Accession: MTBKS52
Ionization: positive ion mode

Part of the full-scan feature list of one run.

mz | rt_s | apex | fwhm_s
284.918 | 838 | 2.0e1 | 24
141.988 | 839 | 4.3e1 | 12
599.421 | 839 | 1.7e1 | 9
140.963 | 839 | 1.2e1 | 4
702.556 | 839 | 1.0e1 | 4
186.986 | 839 | 3.6e1 | 12
101.073 | 839 | 2.1e1 | 10
117.966 | 839 | 1.6e1 | 13
182.972 | 840 | 4.2e1 | 3
839.530 | 840 | 3.7e1 | 5
113.968 | 840 | 2.0e1 | 13
895.441 | 840 | 1.6e1 | 5
223.992 | 841 | 2.1e1 | 5
245.885 | 841 | 2.1e1 | 3
790.575 | 842 | 1.4e1 | 4
157.000 | 842 | 1.3e1 | 4
839.519 | 842 | 3.3e1 | 3
182.968 | 843 | 3.1e1 | 4
263.245 | 843 | 2.6e1 | 5
137.967 | 843 | 1.0e1 | 13
355.281 | 844 | 1.6e1 | 5
508.197 | 844 | 1.6e1 | 4
165.991 | 844 | 2.1e1 | 4
895.428 | 844 | 1.8e1 | 12
337.278 | 845 | 3.2e1 | 6
466.426 | 845 | 1.3e1 | 5
371.113 | 845 | 1.1e1 | 7
110.021 | 845 | 2.3e1 | 18
746.561 | 846 | 1.4e1 | 7
443.339 | 846 | 1.2e1 | 6
380.342 | 846 | 1.1e1 | 3
178.997 | 846 | 1.0e1 | 4
141.988 | 847 | 4.1e1 | 3
702.542 | 847 | 2.1e1 | 8
245.883 | 847 | 2.1e1 | 3
311.267 | 847 | 1.4e1 | 5
101.011 | 848 | 1.3e1 | 5
113.965 | 848 | 1.3e1 | 4
101.510 | 848 | 1.1e1 | 16
617.439 | 848 | 1.1e1 | 5
243.888 | 848 | 4.7e1 | 5
840.510 | 848 | 2.4e1 | 4
223.993 | 848 | 2.2e1 | 3
337.160 | 848 | 2.0e1 | 5
158.965 | 848 | 1.6e1 | 10
352.331 | 849 | 1.9e1 | 3
182.201 | 849 | 1.3e1 | 4
335.155 | 849 | 4.3e1 | 3
335.160 | 850 | 4.5e1 | 7
144.982 | 850 | 1.6e1 | 8
101.507 | 850 | 1.2e1 | 5
165.989 | 851 | 1.8e1 | 5
156.994 | 851 | 1.5e1 | 8
165.996 | 851 | 1.3e1 | 4
224.000 | 852 | 2.1e1 | 3
490.452 | 852 | 1.1e1 | 4
498.323 | 852 | 2.5e1 | 4
729.511 | 853 | 2.2e1 | 7
713.504 | 853 | 1.1e1 | 3
384.697 | 853 | 2.6e1 | 8
143.965 | 854 | 5.6e1 | 23
658.516 | 854 | 1.2e1 | 4
609.354 | 854 | 1.0e1 | 4
115.968 | 854 | 3.2e1 | 53
616.414 | 854 | 1.9e1 | 4
241.891 | 854 | 1.4e1 | 4
425.300 | 854 | 1.3e1 | 4
600.419 | 855 | 1.5e1 | 5
141.961 | 855 | 1.8e1 | 7
728.508 | 856 | 4.1e1 | 4
140.998 | 856 | 4.9e1 | 17
145.958 | 856 | 2.2e1 | 4
165.994 | 856 | 1.7e1 | 7
897.424 | 856 | 1.4e1 | 6
182.200 | 856 | 1.1e1 | 4
385.197 | 857 | 2.9e1 | 4
813.400 | 857 | 2.4e1 | 4
263.241 | 857 | 1.7e1 | 5
335.154 | 857 | 1.0e1 | 4
618.439 | 858 | 3.9e1 | 4
601.437 | 858 | 3.5e1 | 4
142.995 | 858 | 2.3e1 | 8
117.965 | 858 | 1.2e1 | 6
167.114 | 858 | 1.2e1 | 3
338.352 | 858 | 1.1e1 | 4
898.438 | 858 | 1.0e1 | 5
840.517 | 858 | 2.4e1 | 8
110.021 | 858 | 2.0e1 | 24
138.980 | 858 | 1.4e1 | 4
186.982 | 859 | 3.4e1 | 6
443.346 | 859 | 1.3e1 | 4
575.419 | 859 | 1.3e1 | 2
258.911 | 859 | 1.2e1 | 4
631.411 | 859 | 1.2e1 | 2
480.467 | 859 | 1.0e1 | 3
422.399 | 860 | 1.1e1 | 4
580.581 | 860 | 1.0e1 | 3
101.076 | 861 | 2.3e1 | 4
158.966 | 861 | 1.7e1 | 9
144.988 | 861 | 1.6e1 | 4
639.121 | 861 | 1.2e1 | 4
552.547 | 862 | 1.3e1 | 6
141.986 | 862 | 5.1e1 | 17
245.887 | 863 | 2.5e1 | 5
117.967 | 863 | 1.6e1 | 8
578.580 | 863 | 1.3e1 | 3
506.484 | 863 | 1.6e1 | 2
454.452 | 863 | 1.0e1 | 6
466.278 | 864 | 2.5e1 | 8
506.266 | 864 | 1.0e1 | 4
895.431 | 865 | 2.5e1 | 13
113.969 | 865 | 1.6e1 | 20
284.919 | 866 | 3.3e1 | 15
480.463 | 866 | 1.6e1 | 6
443.352 | 866 | 1.4e1 | 6
186.988 | 867 | 2.6e1 | 6
483.276 | 867 | 1.9e1 | 3
550.533 | 867 | 1.6e1 | 4
634.643 | 867 | 1.3e1 | 6
839.514 | 867 | 3.8e1 | 11
101.510 | 867 | 1.2e1 | 11
156.995 | 867 | 1.1e1 | 12
408.372 | 868 | 1.4e1 | 10
566.583 | 868 | 1.0e1 | 6
182.969 | 868 | 3.1e1 | 10
183.972 | 868 | 1.0e1 | 6
532.492 | 868 | 1.0e1 | 4
506.474 | 869 | 1.3e1 | 5
536.507 | 869 | 1.0e1 | 7
145.959 | 869 | 2.7e1 | 5
245.892 | 870 | 2.3e1 | 4
367.189 | 870 | 2.2e1 | 4
506.265 | 870 | 1.3e1 | 5
313.921 | 870 | 1.2e1 | 7
243.890 | 870 | 5.4e1 | 12
271.099 | 870 | 1.7e1 | 7
856.526 | 870 | 1.6e1 | 9
336.316 | 871 | 1.0e1 | 2
144.983 | 872 | 2.0e1 | 3
578.582 | 872 | 1.4e1 | 5
566.569 | 872 | 1.8e1 | 7
138.987 | 872 | 1.6e1 | 5
142.994 | 873 | 2.1e1 | 11
508.490 | 873 | 1.3e1 | 9
245.885 | 874 | 2.5e1 | 4
895.429 | 874 | 2.2e1 | 14
532.496 | 874 | 1.2e1 | 3
141.983 | 874 | 4.8e1 | 4
861.511 | 874 | 1.4e1 | 6
564.561 | 874 | 1.2e1 | 7
592.577 | 874 | 1.2e1 | 3
468.456 | 875 | 1.8e1 | 4
841.493 | 875 | 1.0e1 | 3
604.582 | 875 | 1.0e1 | 5
448.262 | 876 | 3.4e1 | 18
186.988 | 876 | 3.1e1 | 5
467.276 | 876 | 2.4e1 | 4
552.559 | 876 | 1.7e1 | 9
312.263 | 876 | 1.3e1 | 4
636.652 | 876 | 1.1e1 | 11
290.619 | 876 | 1.0e1 | 4
270.106 | 876 | 3.1e1 | 13
537.199 | 876 | 1.1e1 | 5
313.913 | 876 | 1.1e1 | 5
291.892 | 876 | 1.0e1 | 8
284.916 | 877 | 2.3e1 | 5
494.489 | 877 | 1.6e1 | 4
536.526 | 877 | 1.4e1 | 5
576.563 | 877 | 1.3e1 | 10
256.929 | 877 | 1.3e1 | 5
505.267 | 878 | 3.7e1 | 5
839.520 | 878 | 3.5e1 | 5
117.969 | 878 | 1.3e1 | 4
256.272 | 878 | 5.4e1 | 5
165.994 | 878 | 2.0e1 | 13
540.554 | 878 | 1.7e1 | 4
117.963 | 878 | 1.4e1 | 11
618.611 | 878 | 1.2e1 | 5
137.970 | 878 | 1.1e1 | 4
541.205 | 879 | 4.7e1 | 7
492.462 | 879 | 1.4e1 | 8
443.340 | 879 | 1.1e1 | 5
539.199 | 879 | 4.7e1 | 7
141.986 | 879 | 4.4e1 | 4
896.437 | 879 | 1.5e1 | 5
590.561 | 879 | 1.4e1 | 7
638.315 | 880 | 3.0e1 | 5
271.100 | 880 | 1.7e1 | 4
520.489 | 880 | 1.3e1 | 5
182.968 | 880 | 3.6e1 | 14
284.921 | 880 | 2.0e1 | 3
566.575 | 880 | 1.7e1 | 5
600.429 | 880 | 1.2e1 | 4
662.656 | 880 | 1.0e1 | 3
270.101 | 881 | 4.0e1 | 8
840.504 | 881 | 2.3e1 | 3
302.990 | 881 | 1.6e1 | 4
622.632 | 881 | 1.3e1 | 6
291.618 | 881 | 1.0e1 | 3
857.546 | 881 | 1.0e1 | 6
504.468 | 881 | 1.0e1 | 4
731.451 | 881 | 3.6e1 | 6
659.312 | 881 | 1.6e1 | 5
480.462 | 881 | 1.4e1 | 5
524.521 | 881 | 1.3e1 | 3
572.482 | 881 | 1.1e1 | 4
529.400 | 882 | 4.1e1 | 6
732.443 | 882 | 1.6e1 | 7
478.450 | 882 | 1.1e1 | 4
578.571 | 882 | 2.0e1 | 7
335.283 | 882 | 1.1e1 | 5
641.132 | 883 | 1.0e1 | 4
485.298 | 883 | 1.7e1 | 4
610.637 | 883 | 1.6e1 | 5
518.483 | 883 | 1.3e1 | 3
494.480 | 884 | 1.6e1 | 5
685.137 | 884 | 1.4e1 | 4
620.615 | 884 | 2.1e1 | 5
496.484 | 884 | 1.5e1 | 4
574.538 | 884 | 1.1e1 | 4
467.279 | 885 | 3.2e1 | 8
540.565 | 885 | 1.6e1 | 9
117.970 | 885 | 1.0e1 | 5
466.279 | 885 | 5.0e1 | 11
284.921 | 885 | 2.5e1 | 5
508.498 | 885 | 1.8e1 | 7
560.528 | 885 | 1.7e1 | 7
512.532 | 885 | 1.3e1 | 5
454.436 | 885 | 1.0e1 | 4
548.529 | 886 | 2.0e1 | 5
313.912 | 886 | 1.2e1 | 4
271.603 | 886 | 1.0e1 | 7
530.469 | 886 | 1.0e1 | 3
466.272 | 886 | 5.1e1 | 5
270.600 | 886 | 1.7e1 | 2
433.246 | 886 | 1.1e1 | 3
523.529 | 886 | 1.1e1 | 6
485.304 | 887 | 2.0e1 | 6
101.509 | 887 | 1.3e1 | 15
452.425 | 887 | 1.1e1 | 5
540.192 | 887 | 2.3e1 | 2
634.640 | 887 | 2.2e1 | 4
165.995 | 887 | 1.6e1 | 3
552.546 | 887 | 1.6e1 | 6
156.994 | 887 | 1.4e1 | 12
1082.915 | 887 | 1.1e1 | 4
650.672 | 887 | 1.1e1 | 4
648.656 | 888 | 1.7e1 | 3
660.657 | 888 | 1.5e1 | 6
492.473 | 888 | 1.4e1 | 4
556.479 | 888 | 1.3e1 | 4
114.017 | 888 | 1.2e1 | 9
338.342 | 888 | 1.1e1 | 8
291.613 | 888 | 1.1e1 | 3
113.968 | 888 | 1.0e1 | 6
145.959 | 888 | 3.0e1 | 17
142.993 | 888 | 2.1e1 | 9
290.608 | 888 | 1.3e1 | 8
454.231 | 888 | 1.2e1 | 4
539.533 | 888 | 1.1e1 | 4
507.280 | 889 | 3.3e1 | 4
466.438 | 889 | 1.7e1 | 7
466.279 | 889 | 5.2e1 | 3
270.103 | 889 | 5.2e1 | 14
685.144 | 889 | 1.5e1 | 4
578.199 | 889 | 1.4e1 | 6
535.505 | 889 | 1.3e1 | 3
141.990 | 890 | 4.1e1 | 11
632.621 | 890 | 1.6e1 | 4
101.012 | 890 | 1.5e1 | 4
336.319 | 890 | 1.2e1 | 7
658.640 | 890 | 1.1e1 | 8
284.917 | 890 | 3.0e1 | 4
449.274 | 890 | 2.9e1 | 6
622.626 | 890 | 1.8e1 | 3
856.534 | 890 | 1.8e1 | 7
507.270 | 891 | 3.2e1 | 5
592.591 | 891 | 2.2e1 | 8
927.260 | 891 | 1.5e1 | 16
522.507 | 891 | 1.9e1 | 10
543.197 | 891 | 1.6e1 | 3
560.516 | 892 | 1.9e1 | 8
146.987 | 892 | 1.2e1 | 4
508.497 | 892 | 2.7e1 | 6
144.989 | 892 | 2.5e1 | 9
542.211 | 892 | 2.0e1 | 6
244.891 | 892 | 1.7e1 | 7
290.613 | 892 | 1.6e1 | 5
304.979 | 892 | 1.1e1 | 7
682.155 | 892 | 1.1e1 | 3
504.471 | 892 | 1.0e1 | 5
552.560 | 893 | 2.7e1 | 5
540.201 | 893 | 2.4e1 | 4
639.130 | 893 | 2.4e1 | 7
620.618 | 893 | 2.2e1 | 7
636.650 | 893 | 1.9e1 | 9
158.976 | 893 | 1.7e1 | 4
509.480 | 893 | 1.3e1 | 7
576.559 | 893 | 2.1e1 | 6
482.486 | 893 | 1.8e1 | 7
506.476 | 893 | 1.7e1 | 6
522.517 | 893 | 1.7e1 | 5
518.475 | 893 | 1.6e1 | 3
478.456 | 893 | 1.3e1 | 7
637.306 | 893 | 1.1e1 | 4
188.981 | 893 | 1.1e1 | 4
548.525 | 894 | 2.5e1 | 5
223.995 | 894 | 2.4e1 | 19
604.589 | 894 | 2.3e1 | 4
606.613 | 894 | 2.2e1 | 4
538.537 | 894 | 2.2e1 | 3
618.611 | 894 | 2.1e1 | 7
524.528 | 894 | 1.8e1 | 6
650.659 | 894 | 1.8e1 | 4
484.497 | 894 | 1.4e1 | 6
526.539 | 895 | 2.4e1 | 8
494.479 | 895 | 2.3e1 | 6
632.611 | 895 | 1.9e1 | 4
896.439 | 895 | 1.8e1 | 7
622.641 | 895 | 1.8e1 | 6
256.928 | 895 | 1.6e1 | 6
112.093 | 895 | 1.3e1 | 5
928.264 | 895 | 1.2e1 | 4
498.526 | 896 | 1.2e1 | 2
186.984 | 896 | 4.6e1 | 10
100.015 | 896 | 2.4e1 | 10
534.512 | 896 | 1.9e1 | 12
492.468 | 896 | 1.8e1 | 4
113.964 | 896 | 1.3e1 | 3
595.617 | 896 | 1.3e1 | 5
521.490 | 896 | 1.2e1 | 3
539.540 | 896 | 1.1e1 | 3
149.028 | 896 | 1.1e1 | 7
284.915 | 897 | 3.4e1 | 4
895.428 | 897 | 2.8e1 | 7
562.537 | 897 | 2.0e1 | 5
117.966 | 897 | 1.7e1 | 7
641.131 | 897 | 1.6e1 | 3
512.533 | 897 | 1.4e1 | 7
101.968 | 897 | 1.3e1 | 9
862.510 | 897 | 1.1e1 | 5
490.459 | 897 | 1.0e1 | 3
674.665 | 897 | 1.5e1 | 3
313.911 | 897 | 1.3e1 | 8
553.558 | 897 | 1.3e1 | 7
113.968 | 897 | 1.3e1 | 6
357.269 | 897 | 1.3e1 | 4
478.445 | 897 | 1.0e1 | 3
550.535 | 898 | 2.5e1 | 7
496.501 | 898 | 2.3e1 | 6
117.960 | 898 | 1.9e1 | 4
399.308 | 898 | 1.0e1 | 4
448.267 | 898 | 2.2e1 | 8
146.982 | 898 | 1.6e1 | 7
676.683 | 898 | 1.2e1 | 3
543.211 | 899 | 1.9e1 | 7
563.535 | 899 | 1.6e1 | 2
541.561 | 899 | 1.2e1 | 10
223.993 | 899 | 4.2e1 | 5
560.528 | 899 | 2.0e1 | 3
630.617 | 899 | 1.7e1 | 5
103.961 | 899 | 1.1e1 | 7
508.491 | 900 | 2.9e1 | 7
524.532 | 900 | 2.1e1 | 3
100.965 | 900 | 1.9e1 | 7
478.455 | 900 | 1.2e1 | 3
354.340 | 900 | 1.1e1 | 7
337.176 | 900 | 4.8e1 | 3
594.607 | 900 | 2.8e1 | 3
568.592 | 900 | 2.1e1 | 6
542.565 | 900 | 1.3e1 | 5
112.092 | 900 | 1.2e1 | 5
302.984 | 901 | 2.6e1 | 22
660.648 | 901 | 1.9e1 | 6
856.535 | 901 | 1.7e1 | 5
644.627 | 901 | 1.6e1 | 4
284.920 | 901 | 3.7e1 | 5
485.292 | 901 | 2.2e1 | 3
497.500 | 901 | 1.2e1 | 3
186.987 | 902 | 4.8e1 | 5
467.281 | 902 | 2.9e1 | 4
453.791 | 902 | 2.3e1 | 4
639.163 | 902 | 2.1e1 | 4
494.824 | 902 | 1.7e1 | 5
336.324 | 902 | 1.7e1 | 3
609.623 | 902 | 1.3e1 | 9
245.889 | 902 | 4.1e1 | 8
542.206 | 902 | 2.0e1 | 6
578.200 | 902 | 1.5e1 | 8
563.551 | 902 | 1.4e1 | 2
125.971 | 902 | 1.0e1 | 6
223.999 | 903 | 4.3e1 | 3
110.022 | 903 | 2.9e1 | 8
590.565 | 903 | 2.3e1 | 4
498.508 | 903 | 1.7e1 | 6
537.529 | 903 | 1.6e1 | 5
624.648 | 903 | 1.5e1 | 8
447.255 | 903 | 4.6e1 | 5
284.916 | 903 | 3.8e1 | 5
485.301 | 903 | 2.5e1 | 5
